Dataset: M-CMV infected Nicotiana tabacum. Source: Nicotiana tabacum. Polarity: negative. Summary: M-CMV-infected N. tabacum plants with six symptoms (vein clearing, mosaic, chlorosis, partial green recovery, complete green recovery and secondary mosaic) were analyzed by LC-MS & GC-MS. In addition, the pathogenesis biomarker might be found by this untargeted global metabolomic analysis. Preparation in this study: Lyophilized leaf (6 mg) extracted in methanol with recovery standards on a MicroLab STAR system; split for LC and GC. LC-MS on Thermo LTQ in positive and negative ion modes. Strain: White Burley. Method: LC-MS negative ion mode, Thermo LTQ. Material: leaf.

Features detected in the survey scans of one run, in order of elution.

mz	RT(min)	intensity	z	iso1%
603.0	3.70	4.5e3	1	30
819.7	3.70	3.8e3	-	-
387.2	3.70	2.4e3	-	-
720.4	3.70	2.2e3	1	39
688.4	3.70	2.1e3	-	-
446.4	3.70	1.6e3	-	-
396.1	3.70	1.6e3	-	-
851.4	3.70	1.2e3	-	-
865.9	3.70	8.7e2	-	-
314.3	3.70	7.2e2	-	-
948.2	3.70	6.9e2	-	-
221.1	3.70	4.0e3	-	-
837.4	3.70	2.0e3	-	-
222.3	3.70	1.6e3	-	-
742.4	3.70	1.1e3	-	-
351.2	3.70	1.1e3	-	-
349.4	3.70	1.1e3	-	-
777.5	3.70	7.4e2	-	-
305.2	3.70	7.4e2	-	-
426.4	3.71	1.8e3	-	-
488.4	3.72	5.5e3	1	32
481.3	3.72	4.0e3	1	40
652.3	3.72	2.4e3	-	-
634.5	3.72	1.9e3	1	28
510.3	3.72	7.8e2	-	-
402.5	3.72	7.3e2	-	-
463.2	3.73	1.8e3	-	-
716.3	3.73	1.6e3	1	60
435.4	3.73	9.5e2	-	-
611.4	3.73	7.7e2	-	-
944.2	3.73	7.6e2	-	-
267.0	3.74	2.2e3	1	27
425.3	3.74	1.7e3	-	-
513.4	3.74	1.1e3	-	-
465.4	3.74	9.5e2	-	-
509.4	3.74	8.6e2	-	-
473.4	3.74	7.3e2	-	-
222.9	3.75	2.5e3	-	-
600.4	3.75	1.5e3	1	47
714.2	3.75	1.4e3	-	-
883.4	3.75	1.3e3	-	-
395.2	3.75	8.5e2	-	-
364.3	3.75	7.6e2	-	-
339.2	3.75	3.4e3	-	-
405.3	3.75	2.3e3	-	-
160.3	3.75	2.0e3	-	-
444.8	3.75	1.8e3	-	-
441.4	3.75	9.9e2	-	-
423.3	3.75	9.3e2	-	-
445.4	3.75	7.9e2	-	-
849.4	3.75	7.6e2	-	-
386.4	3.75	7.3e2	-	-
718.4	3.75	7.2e2	-	-
493.5	3.75	7.2e2	1	47
470.3	3.75	7.0e2	-	-
412.5	3.75	6.9e2	-	-
371.3	3.76	2.3e3	-	-
258.9	3.76	9.4e2	-	-
429.6	3.76	8.3e2	-	-
407.4	3.76	7.0e2	-	-
517.4	3.77	2.1e3	-	-
518.4	3.77	1.6e3	-	-
563.9	3.77	1.6e3	-	-
449.1	3.77	1.4e3	-	-
417.2	3.77	1.3e3	-	-
302.3	3.77	7.0e2	-	-
938.3	3.78	5.2e3	1	63
517.0	3.78	4.8e3	-	-
819.3	3.78	3.5e3	-	-
321.2	3.78	3.1e3	1	16
937.6	3.78	9.5e2	-	-
333.3	3.78	8.2e2	-	-
629.0	3.78	7.6e2	-	-
562.1	3.78	7.0e2	-	-
387.3	3.79	3.4e3	1	32
435.0	3.79	1.1e3	-	-
86.1	3.79	9.7e2	-	-
786.4	3.79	9.0e2	1	67
406.5	3.79	7.1e2	-	-
841.4	3.79	7.0e2	-	-
587.4	3.79	5.0e3	1	34
293.2	3.79	3.1e3	1	22
415.2	3.79	1.6e3	-	-
319.5	3.79	1.4e3	-	-
983.3	3.79	1.4e3	1	58
416.4	3.79	1.2e3	-	-
639.4	3.79	1.1e3	1	58
647.5	3.79	9.7e2	-	-
437.2	3.79	9.2e2	-	-
335.0	3.79	9.2e2	-	-
617.5	3.79	8.5e2	-	-
375.0	3.79	7.7e2	-	-
445.9	3.79	7.1e2	-	-
275.0	3.79	6.9e2	-	-
345.2	3.79	6.9e2	-	-
289.2	3.80	3.7e3	1	27
535.5	3.80	1.5e3	-	-
533.2	3.80	1.3e3	-	-
534.3	3.80	7.9e2	-	-
775.4	3.81	5.3e3	1	42
502.0	3.81	2.7e3	1	36
822.2	3.81	2.5e3	-	-
444.4	3.81	1.3e3	-	-
563.2	3.81	1.1e3	-	-
210.1	3.81	7.2e2	-	-
312.2	3.81	6.9e2	-	-
803.4	3.82	4.2e3	1	52
353.1	3.82	1.2e3	-	-
363.3	3.82	1.1e3	-	-
864.5	3.82	1.1e3	-	-
698.4	3.82	9.8e2	-	-
367.2	3.82	8.1e2	-	-
823.5	3.82	7.9e2	-	-
470.6	3.82	7.0e2	-	-
857.4	3.83	3.6e3	-	-
341.3	3.83	2.8e3	-	-
439.1	3.83	1.8e3	1	35
652.3	3.83	1.3e3	-	-
280.5	3.83	1.3e3	-	-
441.2	3.83	1.3e3	-	-
307.1	3.83	1.2e3	-	-
463.5	3.83	7.5e2	-	-
918.0	3.83	7.0e2	-	-
401.3	3.84	4.1e3	-	-
685.4	3.84	2.9e3	1	59
884.4	3.84	1.7e3	-	-
329.2	3.84	1.6e3	-	-
879.2	3.84	1.1e3	-	-
435.4	3.84	8.4e2	-	-
873.3	3.84	8.2e2	-	-
339.2	3.84	3.2e3	-	-
206.2	3.84	9.4e2	-	-
705.0	3.84	9.2e2	1	40
266.2	3.85	7.2e2	-	-
793.4	3.86	5.1e3	1	52
391.2	3.86	4.5e3	1	24
432.2	3.86	2.5e3	1	45
405.2	3.86	2.1e3	-	-
636.6	3.86	1.8e3	1	54
461.2	3.86	1.4e3	-	-
859.5	3.86	8.9e2	-	-
528.6	3.86	8.5e2	-	-
677.0	3.86	7.2e2	-	-
466.5	3.86	7.2e2	-	-
631.0	3.86	7.2e2	-	-
413.0	3.87	4.5e3	-	-
475.2	3.87	3.4e3	-	-
632.5	3.87	2.3e3	1	38
515.3	3.87	2.1e3	-	-
407.1	3.87	1.2e3	-	-
257.3	3.87	1.1e3	-	-
572.3	3.87	8.9e2	-	-
396.4	3.87	7.2e2	-	-
499.4	3.87	7.0e2	-	-
429.3	3.88	1.7e3	-	-
343.3	3.88	1.4e3	-	-
521.3	3.88	9.9e2	-	-
286.3	3.88	9.0e2	-	-
491.2	3.88	8.9e2	-	-
285.3	3.88	2.6e3	-	-
694.6	3.88	2.1e3	-	-
288.2	3.88	1.5e3	-	-
519.3	3.88	1.1e3	-	-
206.7	3.89	2.2e3	-	-
334.2	3.89	8.6e2	-	-
587.0	3.90	4.5e3	-	-
481.3	3.90	3.8e3	-	-
449.2	3.90	3.3e3	1	31
537.4	3.90	1.9e3	-	-
312.4	3.90	1.8e3	-	-
313.2	3.90	1.1e3	-	-
641.4	3.90	8.8e2	1	53
541.5	3.90	8.0e2	-	-
472.5	3.91	2.7e3	1	35
231.0	3.91	1.5e3	-	-
395.2	3.91	1.2e3	-	-
468.5	3.91	1.2e3	-	-
272.7	3.91	1.1e3	-	-
280.6	3.91	1.0e3	-	-
317.5	3.91	9.9e2	-	-
426.4	3.91	8.8e2	-	-
440.9	3.91	7.2e2	-	-
315.1	3.92	1.9e3	-	-
873.9	3.92	1.1e3	-	-
457.0	3.92	7.6e2	-	-
287.0	3.92	7.1e2	-	-
540.6	3.92	7.0e2	-	-
467.3	3.93	1.4e3	-	-
600.3	3.93	9.1e2	-	-
601.2	3.93	8.7e2	-	-
328.5	3.93	8.4e2	-	-
404.3	3.93	7.9e2	-	-
381.1	3.93	7.5e2	-	-
796.6	3.93	7.1e2	-	-
445.3	3.93	2.5e3	-	-
502.0	3.93	2.2e3	-	-
277.1	3.93	1.2e3	-	-
353.2	3.93	1.1e3	-	-
364.8	3.93	9.4e2	-	-
784.6	3.93	7.8e2	-	-
250.9	3.94	2.8e3	-	-
503.0	3.94	1.3e3	-	-
257.2	3.94	1.0e3	-	-
96.1	3.94	8.8e2	-	-
579.0	3.94	8.4e2	-	-
603.2	3.94	8.0e2	-	-
377.1	3.94	7.9e2	-	-
193.0	3.95	4.4e3	-	-
254.6	3.95	4.0e3	-	-
470.3	3.95	2.8e3	1	42
848.2	3.95	2.4e3	-	-
468.4	3.95	2.3e3	-	-
195.0	3.95	1.5e3	-	-
424.2	3.95	8.5e2	-	-
480.6	3.95	8.5e2	-	-
527.4	3.95	8.3e2	-	-
597.3	3.95	8.2e2	-	-
378.6	3.95	7.8e2	-	-
424.8	3.96	4.8e3	-	-
803.3	3.96	2.2e3	-	-
250.1	3.96	1.7e3	-	-
482.3	3.96	1.2e3	-	-
419.3	3.96	9.9e2	-	-
201.1	3.97	2.3e3	-	-
517.4	3.97	1.7e3	-	-
400.4	3.97	8.5e2	-	-
309.2	3.97	8.0e2	-	-
658.8	3.97	7.5e2	-	-
538.4	3.97	7.4e2	-	-
160.3	3.97	1.7e3	-	-
387.1	3.97	1.6e3	-	-
206.4	3.97	1.5e3	-	-
326.3	3.97	1.3e3	-	-
440.4	3.97	1.3e3	-	-
272.7	3.97	1.2e3	-	-
653.4	3.97	1.0e3	-	-
637.4	3.97	8.2e2	-	-
660.5	3.97	7.7e2	-	-
469.3	3.97	7.6e2	-	-
601.4	3.98	5.4e3	1	35
300.5	3.98	2.9e3	1	22
837.3	3.98	2.4e3	1	53
372.9	3.98	1.2e3	-	-
542.1	3.98	9.2e2	-	-
659.5	3.98	8.3e2	-	-
297.2	3.99	1.9e3	-	-
785.4	3.99	1.8e3	-	-
287.2	3.99	1.0e3	-	-
576.1	3.99	9.0e2	-	-
432.4	3.99	7.9e2	-	-
363.1	3.99	6.9e2	-	-
395.3	4.00	2.6e3	-	-
215.1	4.00	1.5e3	-	-
863.3	4.00	1.5e3	-	-
842.4	4.00	1.5e3	-	-
86.2	4.00	1.2e3	-	-
409.3	4.00	1.2e3	-	-
534.4	4.00	8.9e2	-	-
870.3	4.00	7.7e2	-	-
731.9	4.00	7.6e2	-	-
633.9	4.00	7.3e2	-	-
489.4	4.01	1.8e3	-	-
533.4	4.01	1.3e3	-	-
805.4	4.01	1.2e3	-	-
849.5	4.01	1.1e3	1	49
356.5	4.01	8.6e2	-	-
572.5	4.01	7.9e2	-	-
463.3	4.01	7.7e2	-	-
495.3	4.01	7.2e2	-	-
772.4	4.01	6.9e2	-	-
317.0	4.02	1.4e3	-	-
217.1	4.02	1.1e3	-	-
656.5	4.02	8.8e2	-	-
479.3	4.02	8.3e2	-	-
435.3	4.02	7.0e2	-	-
634.6	4.02	4.9e3	1	38
106.2	4.02	2.8e3	-	-
265.1	4.02	1.8e3	-	-
389.3	4.02	1.7e3	-	-
422.6	4.02	1.1e3	-	-
252.3	4.02	9.8e2	-	-
317.9	4.02	7.9e2	-	-
374.5	4.02	7.8e2	-	-
110.1	4.02	7.1e2	-	-
481.3	4.03	3.7e3	-	-
444.0	4.03	1.5e3	-	-
476.9	4.03	1.3e3	-	-
393.3	4.03	1.3e3	-	-
434.2	4.03	1.2e3	-	-
542.8	4.03	9.2e2	-	-
415.2	4.03	8.8e2	-	-
847.4	4.03	8.7e2	-	-
407.3	4.03	7.9e2	-	-
436.7	4.03	7.5e2	-	-
391.3	4.04	1.5e3	-	-
392.4	4.04	7.3e2	-	-
411.3	4.04	7.2e2	-	-
451.2	4.05	2.2e3	-	-
491.3	4.05	9.5e2	-	-
638.6	4.05	8.8e2	-	-
597.4	4.05	8.8e2	-	-
623.5	4.05	8.7e2	-	-
499.1	4.05	8.6e2	-	-
314.1	4.05	8.3e2	-	-
417.0	4.05	7.9e2	-	-
477.5	4.05	7.8e2	-	-
565.3	4.05	7.3e2	-	-
339.0	4.05	7.0e2	-	-
517.4	4.06	3.1e3	1	32
430.4	4.06	1.8e3	1	36
578.2	4.06	1.7e3	-	-
539.3	4.06	9.4e2	-	-
450.4	4.06	8.8e2	-	-
437.1	4.06	8.3e2	-	-
425.1	4.06	7.8e2	-	-
577.5	4.06	2.8e3	-	-
967.2	4.06	1.8e3	1	38
305.9	4.06	9.4e2	-	-
608.6	4.06	8.5e2	-	-
678.8	4.06	7.7e2	-	-
837.4	4.07	1.8e3	-	-
447.1	4.07	1.5e3	-	-
323.2	4.07	1.5e3	-	-
356.9	4.07	1.2e3	-	-
270.3	4.07	8.2e2	-	-
665.3	4.07	8.0e2	-	-
599.2	4.07	7.8e2	-	-
280.3	4.07	7.6e2	-	-
285.2	4.08	3.4e3	1	18
265.1	4.08	2.3e3	1	26
264.3	4.08	2.1e3	-	-
535.6	4.08	1.5e3	-	-
689.3	4.08	1.1e3	-	-
348.2	4.08	1.0e3	-	-
448.1	4.08	8.5e2	-	-
564.0	4.08	8.4e2	-	-
339.3	4.08	8.2e2	-	-
428.5	4.08	8.1e2	-	-
366.3	4.08	7.1e2	-	-
470.4	4.09	2.3e3	1	46
304.0	4.09	1.4e3	1	31
267.1	4.09	1.2e3	-	-
541.5	4.09	8.9e2	-	-
651.4	4.09	8.9e2	-	-
340.3	4.09	8.8e2	-	-
521.4	4.09	8.7e2	-	-
414.5	4.09	8.3e2	-	-
220.1	4.10	3.2e3	-	-
222.5	4.10	1.6e3	-	-
326.4	4.10	1.0e3	-	-
303.2	4.10	8.1e2	-	-
272.9	4.11	1.8e3	-	-
715.1	4.11	1.5e3	1	54
319.5	4.11	9.9e2	-	-
559.2	4.11	9.3e2	-	-
388.6	4.11	8.1e2	-	-
399.2	4.11	8.1e2	-	-
419.4	4.11	7.3e2	-	-
478.5	4.11	6.9e2	-	-
645.3	4.11	6.9e2	-	-
266.6	4.11	1.3e3	-	-
174.2	4.11	9.6e2	-	-
375.2	4.12	1.2e3	-	-
294.2	4.13	1.6e3	-	-
280.7	4.13	1.2e3	-	-
347.1	4.13	9.8e2	-	-
628.8	4.13	7.6e2	-	-
521.1	4.14	3.0e3	-	-
587.0	4.14	2.0e3	-	-
372.5	4.14	1.3e3	-	-
390.8	4.14	1.2e3	-	-
369.4	4.14	1.0e3	-	-
307.0	4.14	1.0e3	-	-
576.4	4.14	1.0e3	-	-
448.5	4.14	8.7e2	-	-
739.6	4.14	8.5e2	-	-
518.8	4.14	7.8e2	-	-
760.5	4.14	6.9e2	-	-
853.1	4.15	2.6e3	-	-
325.2	4.15	2.6e3	-	-
516.8	4.15	1.1e3	-	-
345.1	4.15	1.1e3	-	-
494.5	4.15	9.5e2	-	-
343.2	4.15	7.9e2	-	-
454.7	4.15	7.0e2	-	-
178.3	4.15	2.2e3	-	-
228.4	4.16	4.1e3	-	-
849.5	4.16	1.4e3	-	-
345.4	4.16	1.1e3	-	-
569.0	4.16	1.1e3	-	-
845.6	4.16	8.8e2	-	-
419.1	4.16	7.9e2	-	-
700.5	4.16	7.2e2	-	-
797.1	4.16	7.0e2	-	-
827.4	4.17	3.5e3	-	-
316.3	4.17	3.2e3	-	-
850.1	4.17	1.7e3	-	-
469.2	4.17	1.5e3	-	-
220.1	4.17	1.4e3	-	-
218.1	4.17	1.4e3	-	-
